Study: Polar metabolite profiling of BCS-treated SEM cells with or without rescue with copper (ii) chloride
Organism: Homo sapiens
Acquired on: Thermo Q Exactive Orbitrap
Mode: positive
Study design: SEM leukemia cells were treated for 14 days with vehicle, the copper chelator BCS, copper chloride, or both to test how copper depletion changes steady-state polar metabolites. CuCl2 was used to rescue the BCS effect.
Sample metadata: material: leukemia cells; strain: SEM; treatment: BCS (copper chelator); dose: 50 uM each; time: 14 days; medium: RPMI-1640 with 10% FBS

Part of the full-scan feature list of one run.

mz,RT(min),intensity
312.126,5.19,8.0e4
81.045,5.19,6.8e4
414.050,5.21,3.9e5
118.065,5.21,2.0e5
413.909,5.21,1.2e5
170.117,5.21,1.1e5
214.071,5.21,7.4e4
153.066,5.24,1.8e5
129.110,5.24,1.4e5
414.099,5.24,1.1e5
103.500,5.26,4.0e5
414.978,5.26,3.0e5
562.055,5.26,1.7e5
175.090,5.26,1.4e5
193.133,5.26,9.2e4
161.096,5.26,6.4e4
136.076,5.26,6.3e4
381.991,5.28,1.7e5
228.243,5.28,1.3e5
137.071,5.28,1.3e5
314.147,5.28,1.1e5
201.123,5.28,9.8e4
352.320,5.28,8.5e4
181.122,5.28,8.2e4
276.195,5.28,8.0e4
146.081,5.28,7.3e4
215.139,5.28,6.8e4
396.978,5.33,5.4e5
155.081,5.33,3.3e5
144.102,5.33,2.3e5
293.195,5.33,1.1e5
234.097,5.33,1.1e5
445.175,5.33,1.0e5
87.044,5.33,1.0e5
235.154,5.33,9.7e4
259.092,5.33,9.3e4
400.241,5.33,8.9e4
112.039,5.33,7.9e4
90.329,5.33,7.2e4
178.035,5.33,6.2e4
